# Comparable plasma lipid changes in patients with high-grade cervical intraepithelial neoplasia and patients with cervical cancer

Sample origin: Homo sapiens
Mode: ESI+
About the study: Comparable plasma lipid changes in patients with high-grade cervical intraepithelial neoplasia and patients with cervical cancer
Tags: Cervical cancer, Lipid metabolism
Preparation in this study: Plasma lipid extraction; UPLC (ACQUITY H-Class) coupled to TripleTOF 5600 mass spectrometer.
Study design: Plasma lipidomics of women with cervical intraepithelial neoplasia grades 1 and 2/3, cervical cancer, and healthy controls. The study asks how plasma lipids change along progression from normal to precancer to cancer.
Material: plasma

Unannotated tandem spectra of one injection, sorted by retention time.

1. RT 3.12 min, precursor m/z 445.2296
59.062 (126), 59.068 (126), 59.074 (41), 60.067 (41), 220.975 (41), 341.003 (82), 400.909 (41), 429.095 (126), 445.230 (624), 445.236 (999)

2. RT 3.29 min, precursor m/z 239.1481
84.084 (58), 89.062 (119), 133.085 (119), 133.092 (90), 154.080 (58), 155.086 (119), 177.111 (58), 197.095 (90), 211.138 (29), 212.959 (29), 239.145 (847), 239.149 (999)

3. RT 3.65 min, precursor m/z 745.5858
728.546 (89), 743.287 (59), 745.585 (999), 745.596 (791)

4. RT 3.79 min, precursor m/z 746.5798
448.282 (64), 684.824 (64), 686.941 (64), 694.617 (64), 700.853 (64), 702.867 (64), 703.073 (64), 703.167 (64), 709.370 (64), 714.795 (64), 746.569 (999), 746.577 (329), 746.588 (934)

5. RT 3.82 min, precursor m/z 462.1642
341.016 (191), 429.083 (191), 429.094 (383), 429.100 (191), 445.101 (238), 445.110 (523), 445.116 (999), 445.125 (761), 462.160 (574), 462.166 (285)

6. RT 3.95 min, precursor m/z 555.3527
104.111 (98), 538.335 (299), 538.348 (152), 538.358 (152), 555.350 (999), 555.360 (548)

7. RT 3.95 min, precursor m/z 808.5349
546.334 (223), 546.341 (277), 546.351 (500), 546.360 (331), 547.342 (277), 547.358 (331), 808.528 (999)

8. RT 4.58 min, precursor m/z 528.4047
57.076 (54), 443.136 (109), 519.883 (331), 519.889 (223), 528.400 (608), 528.409 (999)

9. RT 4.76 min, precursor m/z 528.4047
133.083 (54), 422.881 (109), 519.384 (109), 519.883 (109), 520.386 (109), 528.397 (386), 528.407 (999)

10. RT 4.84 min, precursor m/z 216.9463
98.974 (223), 129.128 (109), 158.013 (999), 176.018 (109), 216.946 (331)

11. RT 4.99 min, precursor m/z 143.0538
59.063 (392), 82.995 (607), 83.004 (392), 84.079 (392), 84.081 (803), 84.084 (999), 101.104 (999), 101.109 (607), 101.112 (607), 101.949 (392), 102.094 (392), 125.027 (392)

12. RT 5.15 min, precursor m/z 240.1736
60.059 (141), 127.083 (999), 127.088 (859), 127.091 (859), 164.079 (282), 180.981 (436), 198.092 (282), 223.114 (141), 240.170 (718), 240.177 (436)

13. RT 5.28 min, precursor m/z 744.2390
59.063 (164), 727.565 (328), 744.238 (999), 744.250 (835)

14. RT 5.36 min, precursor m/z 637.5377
628.949 (366), 637.532 (999), 637.543 (633)

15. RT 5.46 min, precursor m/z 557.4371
177.112 (49), 548.897 (97), 549.407 (97), 557.431 (999), 557.444 (756)

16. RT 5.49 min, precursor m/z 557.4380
133.101 (43), 304.223 (87), 548.890 (87), 548.900 (135), 549.394 (87), 557.430 (817), 557.437 (999)

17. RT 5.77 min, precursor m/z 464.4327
74.100 (182), 447.097 (182), 447.115 (226), 447.378 (138), 447.384 (182), 447.393 (817), 447.402 (999), 447.414 (591), 464.431 (546)

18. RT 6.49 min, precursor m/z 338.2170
59.063 (717), 59.069 (436), 84.080 (281), 296.169 (281), 321.312 (281), 338.221 (999)

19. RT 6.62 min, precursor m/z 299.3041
97.106 (999), 267.261 (999), 281.243 (999), 283.054 (500)

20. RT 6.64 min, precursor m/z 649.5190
184.069 (128), 184.079 (128), 464.304 (85), 649.519 (999), 649.526 (999)

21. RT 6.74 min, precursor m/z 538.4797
281.044 (211), 282.049 (141), 283.049 (281), 343.007 (141), 505.109 (281), 521.127 (141), 521.404 (141), 538.476 (999), 538.486 (858)

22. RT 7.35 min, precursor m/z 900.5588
623.477 (243), 623.494 (548), 623.501 (486), 623.512 (516), 623.522 (305), 883.505 (208), 883.518 (270), 883.535 (390), 883.560 (208), 900.558 (999), 900.570 (773)

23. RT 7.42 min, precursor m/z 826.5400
549.466 (103), 549.483 (248), 549.489 (205), 549.506 (103), 809.505 (143), 809.521 (123), 809.533 (205), 826.529 (999), 826.537 (602)

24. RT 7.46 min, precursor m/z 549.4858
540.903 (79), 549.483 (999), 549.490 (779)

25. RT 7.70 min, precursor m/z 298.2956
58.032 (141), 248.248 (577), 256.119 (141), 256.961 (141), 257.130 (141), 258.119 (141), 263.236 (141), 265.250 (141), 266.243 (141), 266.252 (436), 266.261 (999), 266.280 (141), 272.152 (141), 274.769 (141), 281.209 (141), 298.292 (858)

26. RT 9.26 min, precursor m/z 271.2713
70.069 (81), 71.052 (81), 84.086 (81), 123.082 (81), 128.090 (81), 135.135 (81), 142.046 (81), 142.131 (81), 145.117 (81), 147.122 (81), 157.134 (81), 159.136 (81), 159.147 (81), 201.162 (162), 271.269 (999)

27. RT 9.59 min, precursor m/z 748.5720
125.000 (36), 390.272 (72), 748.572 (999)

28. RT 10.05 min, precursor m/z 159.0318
54.990 (35), 59.054 (74), 98.975 (999), 98.977 (664), 99.979 (74), 159.033 (251)

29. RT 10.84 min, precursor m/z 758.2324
734.537 (607), 756.545 (803), 756.588 (607), 758.221 (999), 758.233 (999)

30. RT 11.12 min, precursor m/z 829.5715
771.584 (282), 771.592 (266), 771.604 (229), 771.615 (284), 771.631 (229), 829.565 (706), 829.577 (999)

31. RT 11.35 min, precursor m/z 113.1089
56.052 (47), 60.047 (47), 67.062 (47), 69.033 (93), 69.041 (47), 69.053 (47), 70.063 (47), 70.069 (47), 84.070 (47), 84.081 (47), 84.088 (47), 85.066 (47), 96.076 (47), 113.107 (999), 113.111 (383)

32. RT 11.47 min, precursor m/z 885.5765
405.441 (23), 827.604 (45), 885.571 (708), 885.588 (999)

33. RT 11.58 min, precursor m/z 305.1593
69.073 (33), 200.181 (65), 288.152 (65), 288.226 (65), 305.158 (999), 305.163 (568)

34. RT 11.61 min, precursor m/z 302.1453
88.114 (24), 107.083 (24), 216.892 (24), 216.934 (24), 225.166 (24), 227.170 (24), 285.223 (49), 302.144 (999), 302.149 (498)

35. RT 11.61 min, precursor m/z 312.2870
245.226 (80), 263.232 (132), 263.239 (213), 295.258 (158), 295.270 (106), 312.285 (999)

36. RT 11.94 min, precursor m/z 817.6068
816.578 (102), 817.487 (97), 817.532 (102), 817.552 (150), 817.564 (349), 817.572 (897), 817.588 (757), 817.600 (655), 817.608 (553), 817.629 (999), 817.637 (747), 817.649 (451), 817.657 (402), 817.673 (247), 817.766 (49), 817.843 (49), 817.980 (49), 818.061 (49)

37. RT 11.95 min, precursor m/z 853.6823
795.583 (667), 795.591 (525), 795.599 (479), 795.611 (999), 795.623 (769), 795.631 (520), 795.639 (327), 853.675 (815)

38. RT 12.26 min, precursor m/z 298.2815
196.179 (78), 211.156 (78), 240.170 (78), 248.242 (200), 248.251 (121), 256.954 (78), 265.253 (39), 266.114 (39), 266.245 (161), 266.255 (200), 266.259 (161), 266.926 (39), 280.156 (39), 281.278 (39), 282.051 (78), 298.280 (999), 298.285 (639)

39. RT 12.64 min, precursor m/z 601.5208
59.068 (54), 601.521 (999)

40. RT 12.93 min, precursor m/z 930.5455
870.587 (508), 870.604 (279), 870.629 (328), 886.610 (328), 886.622 (442), 886.635 (328), 930.532 (672), 930.545 (950), 930.558 (999)
